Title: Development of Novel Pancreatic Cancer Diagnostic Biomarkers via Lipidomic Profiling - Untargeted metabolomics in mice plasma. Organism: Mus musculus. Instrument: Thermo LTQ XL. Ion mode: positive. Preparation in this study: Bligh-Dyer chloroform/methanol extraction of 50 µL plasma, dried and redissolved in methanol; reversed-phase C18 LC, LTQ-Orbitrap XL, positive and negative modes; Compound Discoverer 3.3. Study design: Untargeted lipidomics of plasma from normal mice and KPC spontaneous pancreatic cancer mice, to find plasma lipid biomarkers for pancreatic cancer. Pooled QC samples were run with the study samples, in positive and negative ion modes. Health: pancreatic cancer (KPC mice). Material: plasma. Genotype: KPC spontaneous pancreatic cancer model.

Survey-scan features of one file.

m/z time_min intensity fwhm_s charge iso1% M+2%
297.238 3.74 8.4e5 4 - - -
135.101 3.74 8.3e5 28 - - -
544.337 3.75 4.7e6 4 1 30 -
200.200 3.76 2.2e6 5 - - -
336.325 3.76 1.2e6 5 - - -
520.337 3.80 1.0e7 6 1 29 -
542.319 3.80 1.8e6 6 - - -
172.132 3.80 1.8e6 4 - - -
288.267 3.80 1.2e6 4 - - -
352.319 3.82 9.9e5 3 - - -
214.252 3.83 2.7e6 10 - - -
518.319 3.87 1.2e6 3 - - -
255.242 3.90 2.4e7 5 1 16 -
212.236 3.90 1.7e6 4 - - -
309.250 3.91 4.7e6 4 - - -
522.353 3.95 1.7e6 2 - - -
280.262 3.97 1.3e6 4 - - -
496.337 4.01 3.8e7 6 1 27 4
270.278 4.01 9.7e5 2 - - -
518.319 4.02 4.0e6 7 1 26 -
337.272 4.02 1.8e6 7 - - -
281.171 4.05 1.1e6 2 - - -
242.247 4.06 3.0e6 4 - - -
230.247 4.09 1.6e7 19 1 15 -
522.352 4.09 1.1e7 4 1 26 -
318.314 4.09 4.7e6 9 - - -
316.320 4.09 3.9e6 10 - - -
544.335 4.09 1.4e6 2 - - -
372.309 4.10 2.1e6 3 - - -
355.283 4.10 2.1e6 8 - - -
377.265 4.10 3.8e6 5 - - -
269.258 4.14 1.2e7 4 1 16 -
256.262 4.18 2.9e7 4 1 17 -
278.244 4.18 2.5e6 3 - - -
365.301 4.20 4.9e6 13 - - -
283.262 4.21 2.8e6 15 - - -
313.272 4.21 1.5e6 2 - - -
325.309 4.22 6.8e6 15 1 23 -
301.140 4.23 2.9e6 21 - - -
510.353 4.23 1.7e6 2 - - -
281.171 4.23 1.4e6 6 - - -
282.278 4.27 1.7e7 4 1 20 -
284.293 4.27 1.9e6 2 - - -
343.319 4.27 1.6e6 9 - - -
270.278 4.28 4.3e6 5 - - -
228.231 4.29 4.3e7 5 1 15 -
379.280 4.30 1.9e6 2 - - -
353.264 4.30 1.9e6 3 - - -
339.288 4.30 1.7e6 2 - - -
341.267 4.32 3.2e6 3 - - -
363.249 4.32 3.2e6 3 - - -
524.369 4.33 2.8e6 4 - - -
240.267 4.36 7.0e6 5 - - -
565.539 4.36 3.5e6 3 - - -
337.281 4.37 2.7e7 4 1 18 -
651.573 4.37 1.8e6 2 - - -
283.273 4.38 1.1e8 5 1 19 -
353.255 4.38 3.4e6 4 - - -
408.306 4.41 5.7e6 3 - - -
524.368 4.43 1.7e7 5 1 28 -
546.350 4.43 2.7e6 6 - - -
79.075 4.46 1.3e6 3 - - -
298.309 4.49 9.0e6 4 1 19 -
242.247 4.53 6.3e6 5 - - -
228.195 4.53 9.6e6 5 - - -
408.306 4.53 3.2e6 4 - - -
244.190 4.54 2.5e6 3 - - -
270.278 4.55 1.9e7 4 1 18 -
279.158 4.58 3.5e6 22 - - -
297.289 4.60 1.4e7 4 1 20 -
371.100 4.61 8.3e6 6 1 21 -
351.297 4.63 4.6e6 3 - - -
413.264 4.64 1.9e7 6 1 26 -
429.238 4.64 2.1e6 3 - - -
284.293 4.64 1.7e7 4 1 17 -
306.275 4.64 4.5e6 3 - - -
391.283 4.68 2.3e7 13 1 26 -
149.023 4.68 3.9e6 18 - - -
473.315 4.69 7.8e6 4 1 31 -
393.296 4.70 5.6e6 10 - - -
332.291 4.70 2.0e6 2 - - -
310.309 4.71 1.2e7 4 1 19 -
371.314 4.71 1.2e7 6 1 25 -
312.324 4.74 4.6e6 4 - - -
256.262 4.76 6.4e7 6 1 18 -
298.309 4.77 2.6e6 4 - - -
301.140 4.79 1.3e6 3 - - -
381.286 4.83 5.1e6 5 - - -
365.312 4.83 1.8e7 5 1 23 -
311.304 4.84 1.1e8 6 1 22 2
268.299 4.84 6.8e6 5 - - -
621.601 4.84 4.7e6 3 1 36 -
707.637 4.84 1.4e6 2 - - -
419.307 4.91 1.4e6 2 - - -
244.262 4.92 9.0e5 4 - - -
281.171 4.93 8.2e5 3 - - -
326.340 4.95 1.0e7 5 1 22 -
462.144 4.99 2.1e6 5 - - -
445.118 4.99 2.0e6 5 - - -
280.262 4.99 1.7e6 3 - - -
407.384 5.01 1.0e7 11 1 24 -
179.063 5.01 2.7e6 30 - - -
282.278 5.01 1.6e6 11 - - -
270.278 5.02 1.2e7 5 1 19 -
298.309 5.03 2.4e7 5 1 21 -
320.291 5.03 2.5e6 4 - - -
352.356 5.06 1.6e6 4 - - -
340.356 5.07 9.9e5 2 - - -
505.344 5.10 2.1e6 3 - - -
301.140 5.10 1.9e6 15 - - -
312.325 5.11 2.2e6 6 - - -
457.340 5.16 8.5e6 7 1 25 -
211.108 5.16 1.7e6 3 - - -
338.340 5.17 7.3e7 7 1 23 3
435.358 5.17 4.5e7 6 1 28 4
360.322 5.17 2.7e7 7 1 23 -
323.233 5.17 4.7e6 6 - - -
675.674 5.17 2.8e6 4 - - -
98.984 5.18 3.0e6 5 - - -
340.355 5.25 9.3e6 5 1 23 -
366.321 5.25 3.6e6 5 - - -
279.158 5.27 1.9e6 13 - - -
284.293 5.28 9.1e7 8 1 20 -
149.023 5.28 1.6e6 10 - - -
391.282 5.29 2.0e6 9 - - -
421.323 5.30 4.4e6 4 - - -
301.140 5.31 1.9e6 17 - - -
259.189 5.31 1.7e6 15 - - -
298.309 5.35 2.8e6 7 - - -
536.163 5.37 1.3e6 3 - - -
242.283 5.45 7.5e6 14 1 17 -
463.317 5.50 5.8e6 10 - - -
308.293 5.54 2.4e6 5 - - -
313.236 5.56 1.6e6 17 - - -
425.361 5.57 5.2e7 18 1 29 4
281.210 5.57 4.2e6 15 - - -
682.631 5.57 3.0e6 17 - - -
447.342 5.58 1.7e7 20 1 29 -
464.320 5.58 1.6e6 9 - - -
683.635 5.60 1.3e6 12 - - -
396.418 5.64 1.1e6 2 - - -
340.356 5.67 2.0e6 5 - - -
366.371 5.71 1.4e6 4 - - -
155.069 5.71 1.3e6 10 - - -
258.278 5.81 4.3e7 43 1 18 -
322.309 5.81 1.1e6 2 - - -
442.352 5.82 8.3e6 6 1 26 -
391.282 5.86 9.2e5 26 - - -
312.325 5.87 2.0e6 6 - - -
701.556 5.90 9.3e5 5 - - -
135.101 5.91 6.0e5 25 - - -
259.189 5.93 1.3e6 36 - - -
260.284 5.93 5.2e5 10 - - -
256.262 5.95 5.3e5 23 - - -
301.140 5.97 2.4e6 28 - - -
279.158 5.97 1.8e6 39 - - -
281.171 5.97 1.2e6 30 - - -
79.075 5.97 8.8e5 81 - - -
157.083 5.99 7.2e5 25 - - -
149.022 6.03 1.1e6 34 - - -
122.125 6.10 4.0e5 5 - - -
368.350 6.11 8.8e5 13 - - -
756.550 6.11 8.5e5 15 - - -
424.449 6.22 1.5e6 5 - - -
685.432 6.29 7.9e5 9 - - -
920.721 6.31 5.0e5 4 - - -
663.450 6.31 8.9e6 6 1 42 10
782.566 6.31 1.9e6 5 1 53 -
145.951 6.31 8.1e5 6 - - -
77.209 6.31 6.6e5 3 - - -
379.353 6.35 1.3e7 7 1 24 -
703.571 6.35 6.0e6 4 1 44 9
115.324 6.35 6.7e5 3 - - -
806.565 6.40 2.0e6 8 1 51 -
256.262 6.41 3.5e5 17 - - -
149.022 6.47 2.7e5 7 - - -
832.580 6.48 2.9e5 2 - - -
301.139 6.49 2.9e5 9 - - -
782.566 6.53 1.5e6 6 1 47 -
808.581 6.59 4.3e5 5 - - -
760.572 6.64 2.6e5 8 - - -
115.320 6.69 2.5e5 4 - - -
195.035 6.80 2.5e5 8 - - -
259.189 6.81 6.1e5 11 - - -
135.101 6.81 3.5e5 28 - - -
272.293 6.86 1.3e6 12 - - -
209.050 6.86 3.7e5 10 - - -
104.106 6.86 3.5e5 5 - - -
281.171 6.86 3.2e5 7 - - -
453.483 6.89 7.9e5 10 - - -
452.480 6.91 2.7e6 9 - - -
115.340 6.92 6.1e5 3 - - -
369.349 6.93 1.6e7 7 1 28 4
782.566 6.93 6.8e5 6 - - -
808.582 6.93 6.2e5 8 - - -
784.581 6.94 1.8e6 7 1 50 -
806.565 6.94 6.1e5 4 - - -
758.565 6.96 3.0e6 7 1 45 -
810.597 6.97 6.2e5 4 - - -
149.022 6.99 6.3e5 10 - - -
